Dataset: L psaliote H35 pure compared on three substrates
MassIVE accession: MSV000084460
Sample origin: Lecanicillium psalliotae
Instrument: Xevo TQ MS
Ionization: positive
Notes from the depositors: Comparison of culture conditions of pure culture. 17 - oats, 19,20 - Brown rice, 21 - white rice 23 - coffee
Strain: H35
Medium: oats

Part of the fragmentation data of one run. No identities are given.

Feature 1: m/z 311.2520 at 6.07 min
#peak_mz,I
83.084,26
124.985,22
125.101,29
175.120,19
187.144,28
189.126,27
229.034,19
230.977,31
233.055,19
239.084,32
253.200,19
268.990,100
270.069,34
271.079,30
273.012,23

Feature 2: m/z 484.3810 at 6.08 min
#peak_mz,I
89.061,77
133.086,72
177.113,29
229.218,13
327.206,18
353.218,43
401.216,68
402.222,14
403.217,33
409.217,16
437.219,16
465.274,40
465.299,18
467.274,100
467.361,96
468.277,34
484.383,24

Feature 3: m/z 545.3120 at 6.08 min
#peak_mz,I
97.031,7
146.981,9
169.005,8
177.054,5
184.077,9
250.236,7
281.022,5
334.175,6
407.897,6
435.106,5
440.427,9
443.098,8
445.143,6
477.115,5
484.266,15
484.285,8
485.260,34
501.299,8
503.150,7
507.120,6
508.200,5
517.334,6
545.309,100

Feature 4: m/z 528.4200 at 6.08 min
#peak_mz,I
85.099,46
89.057,20
133.087,30
177.111,17
185.177,12
197.063,14
210.034,17
210.141,16
231.210,22
281.086,17
283.204,14
322.967,20
325.122,16
345.146,12
347.177,14
416.285,14
467.261,61
467.280,100
468.284,40
469.256,15
481.235,17
482.251,13
489.123,14
497.111,14
509.282,12
511.382,41
512.315,26
513.187,14

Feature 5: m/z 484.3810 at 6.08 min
#peak_mz,I
353.221,92
401.219,78
402.224,41
403.217,40
465.273,100
466.278,39
467.273,69

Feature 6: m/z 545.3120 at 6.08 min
#peak_mz,I
180.147,34
234.989,40
239.179,27
329.151,25
331.171,25
339.279,34
340.302,35
347.163,37
350.319,46
371.998,25
372.788,34
378.196,33
399.144,30
403.202,26
444.225,28
484.278,40
485.260,100
486.274,60
490.132,27
505.248,30
507.329,25
529.322,27
529.369,49
531.318,55

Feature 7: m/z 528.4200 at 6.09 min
#peak_mz,I
89.061,57
97.026,17
133.088,27
134.099,21
151.058,14
151.100,28
173.134,37
195.114,18
250.048,17
259.090,16
327.193,18
345.152,17
349.142,19
356.273,22
371.147,19
430.153,30
467.276,100
468.274,45
468.524,25
469.292,17
479.307,15
481.246,23
487.109,18
495.304,18
509.257,26
509.294,20
511.266,15
512.318,18

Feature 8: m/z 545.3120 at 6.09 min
#peak_mz,I
146.981,8
153.140,11
182.161,16
230.073,10
245.227,8
271.179,12
285.113,12
294.181,43
299.982,11
317.238,12
319.213,8
339.284,13
402.062,26
435.167,13
477.178,25
484.273,14
485.256,20
486.261,13
501.271,8
504.098,10
507.126,11
513.215,9
516.302,16
527.360,10
527.393,15
545.314,100

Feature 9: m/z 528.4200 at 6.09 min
#peak_mz,I
89.060,28
133.088,24
184.166,20
209.939,26
239.150,17
256.270,40
268.176,26
284.096,29
294.134,59
321.194,17
345.161,25
346.157,22
354.209,17
364.015,28
391.199,19
421.243,21
424.260,17
426.091,17
455.156,18
467.278,100
468.281,32
481.250,32
509.361,24
511.388,33
512.398,36

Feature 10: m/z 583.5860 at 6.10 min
#peak_mz,I
184.170,100
185.173,11
382.367,9
564.544,6
565.534,10

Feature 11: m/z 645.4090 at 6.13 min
#peak_mz,I
170.994,4
199.025,3
295.084,5
309.097,5
351.146,100
352.149,20
353.142,40
354.145,7

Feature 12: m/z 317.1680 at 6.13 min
#peak_mz,I
134.988,24
161.121,22
164.096,15
191.037,13
235.075,22
242.979,22
258.225,13
277.084,25
279.089,26
279.206,15
279.236,16
287.190,14
303.136,14
317.167,100

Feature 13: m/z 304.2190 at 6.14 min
#peak_mz,I
93.071,72
95.087,32
98.070,65
105.070,54
107.088,57
109.102,34
119.088,44
131.088,40
133.101,30
135.120,35
137.095,32
142.079,41
145.106,47
147.079,47
161.141,37
171.118,35
175.079,100
223.039,55
243.204,57
244.209,51
259.174,33
262.146,65
265.084,38
266.991,31
267.206,47
273.183,54
287.166,35
287.208,77

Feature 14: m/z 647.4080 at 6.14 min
#peak_mz,I
147.130,6
170.997,8
225.062,7
238.009,9
263.095,9
282.076,5
334.185,6
335.160,11
335.212,7
337.269,7
348.140,15
351.145,53
352.145,48
353.146,100
353.233,13
354.151,15
354.289,5
355.151,12
355.176,11
358.192,6
377.297,9
379.057,6
504.390,8
608.551,6
629.441,16
630.436,13
631.415,10
645.399,8

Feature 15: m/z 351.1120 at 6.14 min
#peak_mz,I
128.985,21
145.094,16
154.083,17
156.981,31
169.089,30
170.986,20
170.996,88
184.973,17
185.011,28
199.028,18
203.037,18
211.018,18
221.122,16
255.057,20
284.093,16
296.097,16
297.095,32
306.247,34
309.101,60
309.164,22
311.090,26
311.112,19
312.128,16
322.198,33
334.240,100
334.270,21
335.244,33
344.714,36

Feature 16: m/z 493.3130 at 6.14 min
#peak_mz,I
86.098,3
104.107,6
119.083,1
121.110,2
125.002,2
170.154,1
184.072,29
280.115,1
322.225,1
360.272,1
361.251,1
396.373,3
396.390,2
412.269,1
421.303,2
437.231,1
451.277,1
465.270,1
475.278,2
475.320,2
475.336,1
477.301,13
477.347,2
477.369,1
478.308,5
478.333,7
493.312,100

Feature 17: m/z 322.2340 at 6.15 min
#peak_mz,I
111.082,9
121.103,11
125.098,11
135.080,9
135.119,10
137.095,17
145.100,9
147.119,13
161.096,10
161.129,19
183.098,12
207.135,9
213.070,18
215.889,14
243.205,16
243.883,17
261.229,20
263.206,13
267.152,9
269.130,100
270.131,14
273.186,23
284.295,14
291.198,31
304.263,9
305.179,9
305.209,32
305.258,24

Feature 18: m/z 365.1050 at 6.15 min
#peak_mz,I
107.084,14
195.118,8
200.155,9
243.103,9
269.132,46
287.070,13
287.084,11
309.278,46
311.293,58
317.242,11
317.393,11
320.210,13
325.191,100
326.191,17
327.084,40
327.144,17
327.206,10
328.155,11
346.275,20
347.164,12
347.308,8

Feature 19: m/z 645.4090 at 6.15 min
#peak_mz,I
97.063,35
155.110,32
166.941,52
184.074,100
199.145,36
274.253,34
293.211,36
305.987,50
309.104,43
333.199,67
335.210,43
335.227,67
341.282,47
351.140,51
351.215,84
353.231,33
504.347,55
505.333,35
545.476,78
554.240,35
627.412,41
627.445,42
627.472,32
628.421,57
628.458,38
629.428,61
630.404,44
631.161,62

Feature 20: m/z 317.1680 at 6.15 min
#peak_mz,I
107.084,60
188.114,46
205.166,76
216.059,46
225.151,47
228.185,82
235.044,58
237.111,46
242.167,63
256.084,65
257.194,46
276.076,81
276.112,100
277.219,46
277.235,49
278.136,59
279.090,94
298.107,59
298.225,61
301.113,48
302.104,83

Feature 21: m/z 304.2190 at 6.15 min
#peak_mz,I
81.071,34
93.068,33
121.098,49
135.117,42
137.094,33
163.117,26
163.159,43
169.061,73
175.074,100
176.080,30
191.082,38
194.153,57
207.154,26
209.124,28
223.001,27
236.166,26
243.209,44
245.121,43
264.076,41
285.218,26
287.152,59
288.177,29
289.162,30
289.205,31

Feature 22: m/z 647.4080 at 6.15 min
#peak_mz,I
157.087,55
165.127,72
179.141,37
184.076,82
206.056,37
251.129,34
275.198,42
275.221,52
292.243,42
305.978,41
329.151,32
334.237,32
335.217,68
335.279,32
337.230,58
350.163,48
351.265,43
353.234,46
354.155,71
507.368,38
588.157,99
605.340,34
607.432,34
614.347,35
629.364,32
629.435,100
630.430,34
632.448,37

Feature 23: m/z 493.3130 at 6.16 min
#peak_mz,I
104.109,17
170.164,7
184.073,84
191.103,6
267.105,5
313.279,5
332.088,5
339.324,15
358.140,7
396.383,61
421.300,6
422.301,5
451.227,5
454.252,4
475.353,5
477.307,16
478.315,18
478.338,6
479.323,4
493.310,100

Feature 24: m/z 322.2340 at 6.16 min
#peak_mz,I
107.083,8
131.086,8
133.099,7
147.121,7
161.134,8
179.103,9
184.028,7
197.092,7
213.069,28
233.235,12
243.211,12
243.884,40
261.208,13
261.222,19
267.151,71
267.168,11
268.156,18
269.128,100
270.137,11
280.214,11
284.298,22
285.074,7
291.195,8
303.134,7
304.263,18
305.215,10
305.261,11
307.192,8

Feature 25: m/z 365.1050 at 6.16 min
#peak_mz,I
131.089,9
159.119,12
161.099,10
225.174,10
247.211,13
257.204,8
265.156,9
269.132,36
309.286,29
311.293,30
323.213,48
324.148,16
324.317,9
325.194,100
326.135,13
327.076,21
327.131,9
328.100,9
347.122,15
347.168,16
347.233,9
348.245,11

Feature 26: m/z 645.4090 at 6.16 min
#peak_mz,I
95.090,11
97.100,10
104.107,13
121.104,10
184.076,10
222.146,11
277.220,11
290.976,10
295.212,14
307.982,10
315.237,15
327.235,11
351.217,12
353.227,22
386.195,10
506.378,13
612.340,13
626.465,11
627.429,19
643.415,12
645.410,100

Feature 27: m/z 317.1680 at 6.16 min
#peak_mz,I
72.053,22
91.053,20
119.080,19
123.080,38
135.084,62
139.981,18
145.103,55
156.994,20
209.148,20
217.193,46
233.052,20
237.027,45
239.036,85
257.125,26
257.229,21
261.224,32
275.125,22
277.088,20
277.113,19
277.187,30
279.092,100
280.132,18
290.263,21
301.146,21
301.275,30
302.210,24

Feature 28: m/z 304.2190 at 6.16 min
#peak_mz,I
79.060,100
94.075,47
121.099,68
124.995,85
146.061,45
147.114,50
149.133,59
154.092,85
169.104,54
189.167,89
220.063,93
223.041,86
226.045,75
229.127,43
267.153,54
275.204,81
278.172,46
285.183,71
289.199,53
289.253,66
290.806,42
292.176,72

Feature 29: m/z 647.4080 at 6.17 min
#peak_mz,I
126.128,29
181.104,100
305.251,32
324.180,52
325.234,51
334.175,27
337.242,31
351.145,39
351.210,36
353.219,73
353.244,47
419.263,34
447.220,40
565.425,27
628.451,27
629.431,51
629.453,55
630.446,36
631.447,74
632.441,64
643.981,41
645.420,32

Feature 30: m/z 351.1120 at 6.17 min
#peak_mz,I
119.084,31
141.021,18
156.984,36
165.093,100
170.993,36
187.013,22
187.144,17
191.104,17
199.024,40
201.045,19
211.029,24
225.130,29
239.058,23
245.029,18
254.871,27
279.234,16
281.226,16
283.208,16
297.096,18
297.150,55
297.165,56
298.159,20
299.189,23
311.110,16
335.230,20
336.192,20
336.240,19
336.283,30

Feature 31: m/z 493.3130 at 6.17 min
#peak_mz,I
83.088,4
95.084,5
104.102,13
104.110,9
124.988,5
124.999,6
161.096,8
170.157,4
176.219,8
184.065,31
184.075,100
184.171,4
228.036,6
319.208,6
319.963,4
339.325,8
340.292,6
356.355,8
369.109,4
396.382,57
419.071,4
477.296,14
478.321,27
479.342,4
493.317,68

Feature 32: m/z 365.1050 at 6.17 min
#peak_mz,I
121.102,32
133.114,19
146.113,34
176.161,38
182.138,18
241.028,24
268.145,23
283.211,50
295.217,21
309.271,18
311.139,26
311.294,72
323.210,100
323.224,28
324.180,20
325.194,27
326.973,18
327.074,68
327.089,34
328.078,24
347.173,24
347.368,27

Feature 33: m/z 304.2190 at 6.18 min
#peak_mz,I
81.031,20
95.084,21
97.106,28
108.974,27
121.103,58
153.017,29
161.138,68
181.077,22
190.094,32
223.043,98
225.049,32
225.926,27
247.143,28
261.167,100
263.234,72
264.089,31
264.108,30
266.074,28
269.152,22
278.217,24
279.188,30
287.166,22
287.196,36
289.119,20

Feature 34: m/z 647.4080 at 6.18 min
#peak_mz,I
133.102,35
137.092,16
167.075,11
173.129,12
184.071,17
245.164,11
298.181,12
311.096,22
353.219,15
353.241,15
354.215,10
377.234,15
503.146,14
507.364,13
567.374,10
603.210,13
614.361,28
629.428,30
630.166,31
630.435,20
630.499,16
630.518,10
631.444,15
631.470,11
631.498,36
645.396,10
645.474,25
647.404,100

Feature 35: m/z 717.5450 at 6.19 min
#peak_mz,I
385.189,5
387.204,100
388.207,19
389.201,35
390.202,5

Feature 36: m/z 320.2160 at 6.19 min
#peak_mz,I
133.103,22
147.119,21
175.110,27
176.967,10
194.133,10
198.897,20
199.033,14
207.093,18
207.138,28
213.164,11
235.137,23
241.055,19
242.062,15
245.228,14
263.239,12
273.180,22
279.143,10
280.258,10
281.050,22
285.232,9
287.217,10
291.199,21
301.100,13
301.219,100
302.195,13
303.140,11
304.197,12
320.212,9

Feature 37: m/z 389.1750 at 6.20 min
#peak_mz,I
112.041,9
117.068,9
132.099,12
189.093,14
229.190,11
247.146,21
249.171,11
262.234,15
295.167,12
310.169,9
344.163,12
344.260,12
347.157,20
348.142,24
348.162,14
349.177,12
349.237,100
350.217,15
350.237,26
351.150,11
351.214,13
352.154,8
352.167,16
352.219,10
353.241,12
371.228,11
373.272,61
374.273,12

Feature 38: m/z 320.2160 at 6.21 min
#peak_mz,I
111.042,11
145.100,6
161.135,6
163.148,10
185.135,8
187.143,5
202.044,11
221.193,6
257.193,8
265.018,6
267.001,6
275.202,9
279.087,5
279.231,5
280.255,5
281.048,100
281.188,5
282.057,20
283.050,9
291.176,5
301.220,17
302.218,9
303.141,8
304.193,61
305.194,7
305.211,8
305.262,5
320.215,16

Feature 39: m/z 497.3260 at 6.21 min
#peak_mz,I
86.095,2
104.110,4
170.151,1
184.075,21
185.074,2
280.230,2
299.117,1
313.274,3
317.236,2
329.186,1
339.323,3
396.370,2
396.390,3
397.383,2
457.296,2
465.264,5
465.333,2
466.260,3
472.376,2
478.278,2
478.305,5
478.338,4
479.294,3
479.321,17
480.308,4
481.363,2
482.331,2
497.327,100

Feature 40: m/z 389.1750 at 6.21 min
#peak_mz,I
109.093,12
131.088,11
144.976,11
145.115,8
157.101,10
185.012,14
207.067,8
239.169,11
248.156,9
249.163,12
253.196,11
294.093,8
347.152,19
348.137,12
348.166,10
349.164,10
349.186,14
349.240,35
350.123,10
350.161,39
350.190,11
350.239,8
351.153,64
351.214,21
353.235,12
371.262,11
373.272,100
374.268,19

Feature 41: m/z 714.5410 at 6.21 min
#peak_mz,I
385.197,11
387.204,100

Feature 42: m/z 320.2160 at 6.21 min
#peak_mz,I
135.117,5
169.128,6
206.115,3
209.161,4
212.172,6
218.037,4
265.013,5
265.024,5
266.026,4
267.007,6
276.195,3
279.259,4
280.256,4
280.269,11
281.051,100
281.108,4
281.268,7
282.052,27
283.039,5
283.053,11
286.183,8
301.219,8
303.138,6
303.238,5
304.183,27
304.196,20
305.183,11
305.212,5

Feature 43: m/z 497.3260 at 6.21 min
#peak_mz,I
79.053,12
86.095,11
86.103,11
104.109,13
124.998,12
184.074,100
185.080,13
200.162,13
307.162,9
333.230,9
341.328,19
350.748,10
356.347,23
368.169,11
396.377,21
429.198,13
435.285,11
465.262,27
466.262,11
467.262,9
478.292,15
478.329,25
479.316,64
480.333,9

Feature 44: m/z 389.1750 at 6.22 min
#peak_mz,I
139.005,7
147.118,7
159.121,8
163.079,15
197.125,10
241.044,12
250.168,9
265.165,13
275.201,13
286.232,6
293.077,6
309.187,7
329.073,9
337.190,10
346.272,8
347.165,13
347.190,12
348.150,15
349.146,18
349.230,22
350.154,29
351.156,27
352.152,14
353.228,14
371.236,12
373.268,100
373.287,18
374.275,38

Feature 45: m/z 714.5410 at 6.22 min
#peak_mz,I
173.988,4
299.130,3
337.159,5
384.208,6
385.182,6
385.203,8
387.203,100
388.212,3

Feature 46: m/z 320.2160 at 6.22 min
#peak_mz,I
127.994,5
149.095,5
151.150,6
161.128,7
164.106,6
220.131,4
238.142,4
265.018,6
266.990,8
267.006,8
279.086,7
279.199,6
280.263,24
281.050,100
281.116,4
282.052,36
282.076,7
282.222,4
283.037,6
283.054,6
283.228,5
286.177,9
287.185,7
301.221,5
303.221,6
304.190,57
304.256,5
305.191,12

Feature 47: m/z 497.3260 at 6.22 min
#peak_mz,I
86.097,5
104.109,7
107.088,8
154.037,3
170.153,3
184.076,22
215.145,4
236.154,4
284.146,3
307.264,3
317.226,3
350.208,6
369.243,3
385.177,3
439.284,6
465.265,13
466.424,4
478.332,7
479.327,10
480.325,3
480.465,4
482.310,3
482.385,3
497.321,100

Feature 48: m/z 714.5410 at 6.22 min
#peak_mz,I
229.124,4
384.212,4
385.196,20
387.203,100

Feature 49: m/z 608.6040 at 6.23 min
#peak_mz,I
210.187,100
260.168,15
275.204,8
337.268,10
368.355,13
382.369,22
567.310,11
591.560,12
592.546,13

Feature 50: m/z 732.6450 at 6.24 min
#peak_mz,I
96.046,44
339.284,19
387.205,78
388.205,25
389.192,43
390.202,19
394.298,34
401.166,99
402.174,50
403.162,100
404.164,17
714.584,36
715.561,26

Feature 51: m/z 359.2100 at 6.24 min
#peak_mz,I
81.071,12
135.083,19
217.857,16
234.078,15
242.078,19
245.094,17
247.095,14
247.147,21
249.107,10
261.187,49
275.120,14
279.201,10
289.237,10
301.115,10
302.161,21
306.155,14
316.172,14
317.209,57
317.244,29
318.222,29
319.221,98
320.255,100
321.240,17
321.262,24
343.246,23
345.244,26
